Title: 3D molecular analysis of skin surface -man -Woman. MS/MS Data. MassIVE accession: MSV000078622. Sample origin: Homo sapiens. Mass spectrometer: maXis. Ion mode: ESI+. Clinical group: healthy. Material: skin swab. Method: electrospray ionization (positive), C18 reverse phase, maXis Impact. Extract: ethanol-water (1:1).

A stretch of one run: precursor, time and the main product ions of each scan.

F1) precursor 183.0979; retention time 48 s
# 50-100%
183.099
# 20-50%
113.966; 123.078; 136.084; 142.957; 156.149; 159.970
# 5-20%
141.955; 143.954; 165.085; 166.089
# 0-5%
152.962

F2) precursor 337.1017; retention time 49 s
# 50-100%
337.105
# 20-50%
107.011; 158.979; 212.202; 223.098; 274.006; 335.193; 335.226
# 5-20%
272.962; 306.041

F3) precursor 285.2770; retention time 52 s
# 50-100%
152.991; 285.273
# 20-50%
128.992; 163.982; 203.918
# 5-20%
75.039; 173.079; 229.213; 247.236; 260.976

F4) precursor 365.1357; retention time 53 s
# 50-100%
365.130
# 20-50%
276.734; 290.923; 362.704; 363.144
# 5-20%
186.003; 204.205; 243.893; 263.012; 291.232; 363.261
# 0-5%
202.213; 231.130

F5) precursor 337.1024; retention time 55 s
# 50-100%
337.104
# 20-50%
243.042
# 5-20%
130.994; 198.929; 209.993; 241.954; 267.072; 316.028; 335.204
# 0-5%
297.766

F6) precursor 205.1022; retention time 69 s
# 50-100%
170.954; 188.068; 189.083; 205.103
# 20-50%
118.070; 132.096; 162.099; 164.962; 189.064
# 5-20%
118.121

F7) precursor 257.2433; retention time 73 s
# 50-100%
101.061; 106.998; 125.131; 139.111; 163.073; 182.155; 187.006; 195.909; 201.187; 214.919; 237.191; 238.191
# 20-50%
97.099; 143.107; 144.032; 159.132; 219.055
# 5-20%
212.002

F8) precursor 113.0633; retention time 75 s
# 50-100%
96.080

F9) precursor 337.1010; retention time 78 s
# 50-100%
337.102
# 20-50%
155.034; 183.091; 190.108; 281.034; 288.031; 331.225; 332.073
# 5-20%
225.106
# 0-5%
144.066

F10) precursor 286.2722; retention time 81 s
# 50-100%
125.091; 131.103; 163.134; 191.037; 198.015; 202.190; 229.213; 241.078; 265.247
# 20-50%
151.006; 284.143; 284.290
# 5-20%
251.093

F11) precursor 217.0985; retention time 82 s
# 50-100%
217.101
# 20-50%
127.988; 180.945; 193.939; 215.080
# 5-20%
145.004; 196.919
# 0-5%
214.141

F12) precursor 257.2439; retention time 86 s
# 50-100%
95.086; 113.964; 125.091; 159.137; 174.987; 187.169; 189.126; 192.218; 199.094; 205.192; 219.206; 237.219; 239.154; 241.133; 255.249; 255.309
# 20-50%
201.184; 201.851; 214.878; 222.949; 232.889

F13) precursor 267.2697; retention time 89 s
# 50-100%
95.086; 113.061; 119.945; 123.076; 141.107; 162.949; 163.167; 169.163; 181.136; 203.156; 205.190; 226.950; 229.994; 249.142; 251.208; 264.262; 265.153
# 20-50%
194.943; 251.157
# 5-20%
259.250

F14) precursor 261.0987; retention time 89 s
# 50-100%
148.934

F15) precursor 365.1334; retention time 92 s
# 50-100%
365.132
# 5-20%
192.172; 199.151; 243.103; 252.060; 268.991; 332.814
# 0-5%
339.716

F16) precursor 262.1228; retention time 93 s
# 50-100%
219.133; 225.038; 243.039; 260.166
# 20-50%
194.133

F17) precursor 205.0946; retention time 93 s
# 50-100%
188.068
# 20-50%
118.061; 131.902; 132.062; 132.081; 143.076; 144.073; 146.060; 147.826; 163.944; 173.089; 186.950; 189.069
# 5-20%
144.095; 189.198

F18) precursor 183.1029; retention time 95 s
# 50-100%
141.957
# 20-50%
97.969; 98.960; 116.971; 118.940; 123.083; 125.990; 132.055; 143.963; 156.141; 159.967; 164.944
# 5-20%
91.909; 97.933; 161.888; 164.023; 181.086

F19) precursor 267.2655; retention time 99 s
# 50-100%
209.117; 227.991; 247.083; 251.097; 251.204; 265.156
# 20-50%
245.044

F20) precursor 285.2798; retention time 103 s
# 50-100%
285.279
# 20-50%
97.097; 103.079; 107.091; 117.092; 159.140; 198.923; 239.046; 243.225; 265.256
# 5-20%
127.035; 129.090; 137.128; 149.090; 171.029; 173.152; 186.120; 189.006; 207.182; 228.888; 241.221; 242.236; 243.026; 245.936; 283.140

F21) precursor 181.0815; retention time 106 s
# 50-100%
97.972; 141.959
# 20-50%
124.054; 125.062; 137.028; 137.074; 139.958; 143.957; 146.937; 153.950; 155.069; 159.959
# 5-20%
140.951

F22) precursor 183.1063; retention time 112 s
# 50-100%
97.970; 141.958
# 20-50%
123.045; 130.964; 142.021; 158.899; 159.972; 165.090; 170.059

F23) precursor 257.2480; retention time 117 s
# 50-100%
257.251
# 20-50%
92.980; 122.082; 125.965; 149.131; 163.083; 173.144; 177.158; 183.096; 194.788; 213.914; 213.934; 239.243; 252.952; 255.144
# 5-20%
113.002; 159.135; 192.984; 203.821

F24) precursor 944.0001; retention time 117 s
# 50-100%
184.100; 378.845; 388.922; 473.978; 551.311; 689.744; 780.478; 910.810; 940.988
# 20-50%
560.957; 642.846
# 5-20%
334.137

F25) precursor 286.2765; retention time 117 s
# 50-100%
134.962; 135.015; 139.114; 142.981; 149.136; 153.033; 203.077; 225.142; 229.206; 239.142; 240.229; 266.266; 268.257; 269.955; 284.290
# 5-20%
243.799

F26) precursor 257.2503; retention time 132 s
# 50-100%
121.101; 140.991; 152.848; 158.959; 172.942; 201.079; 201.159; 210.960; 221.223; 240.226; 241.159

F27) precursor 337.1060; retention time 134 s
# 50-100%
169.098; 245.881; 256.070; 321.310; 335.218
# 20-50%
324.271

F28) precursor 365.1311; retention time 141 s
# 50-100%
365.136
# 20-50%
199.143; 234.084; 322.990

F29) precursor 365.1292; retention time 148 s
# 50-100%
154.079; 155.061; 156.024; 165.044; 207.050; 215.977; 221.031; 222.009; 224.036; 238.788; 261.935; 270.109; 300.727; 310.160; 345.167
# 20-50%
298.945; 301.348
# 5-20%
160.869; 353.750

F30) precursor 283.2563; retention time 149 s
# 50-100%
149.129; 157.085; 207.959; 221.223; 225.106; 244.991; 245.746; 251.107; 265.253; 281.151

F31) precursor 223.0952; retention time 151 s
# 50-100%
218.176; 223.093
# 20-50%
104.966; 140.838; 143.107; 143.968; 167.073; 171.131; 175.009; 180.943; 184.981; 189.031; 189.135; 193.083; 205.133; 221.072
# 5-20%
76.016; 203.926
# 0-5%
98.983

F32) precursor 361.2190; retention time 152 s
# 50-100%
163.078; 183.080; 218.859; 225.994; 228.024; 244.176; 247.092; 248.104; 249.127; 308.246; 315.076; 315.108; 343.106
# 20-50%
167.078; 308.200
# 5-20%
140.052

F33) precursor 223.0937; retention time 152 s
# 50-100%
97.966; 124.125; 142.021; 148.835; 162.116; 170.954; 178.055; 182.088; 188.047; 188.905; 189.135; 199.011; 207.147; 216.975
# 20-50%
138.069
# 5-20%
195.116; 199.210

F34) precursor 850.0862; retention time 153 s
# 50-100%
808.004
# 20-50%
223.095; 269.089; 425.206; 434.968; 501.143; 515.173; 622.103; 624.882; 646.509; 672.040; 688.077; 693.067; 708.992; 743.158; 755.465; 823.377; 848.124
# 5-20%
631.096; 707.149; 758.537; 809.071
# 0-5%
539.643

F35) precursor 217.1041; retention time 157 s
# 50-100%
217.101
# 20-50%
200.924; 215.074
# 5-20%
144.087; 152.954
# 0-5%
80.020

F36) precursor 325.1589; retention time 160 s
# 50-100%
285.282
# 20-50%
193.196; 221.150; 235.964; 235.988; 256.248; 259.063; 267.264; 267.287; 286.272; 303.078; 303.293; 304.275; 321.093; 323.183
# 5-20%
287.821; 317.848
# 0-5%
160.117

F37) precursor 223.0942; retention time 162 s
# 50-100%
139.036; 165.087; 207.101; 223.095
# 20-50%
111.080; 141.964; 162.109; 181.087; 205.127

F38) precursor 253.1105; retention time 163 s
# 50-100%
251.123
# 20-50%
106.015; 125.985; 190.995; 195.121; 197.128; 239.157; 250.164
# 5-20%
133.972; 195.152; 240.924; 251.157

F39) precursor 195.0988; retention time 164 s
# 50-100%
93.089; 121.145; 135.168; 193.199
# 20-50%
136.074; 179.073

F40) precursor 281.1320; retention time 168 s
# 50-100%
223.089; 281.136
# 20-50%
122.137; 123.010; 123.039; 125.022; 149.027; 155.027; 174.980; 215.068; 227.988; 235.087; 255.103; 259.052; 260.986; 279.079
# 5-20%
211.997; 276.198; 279.162
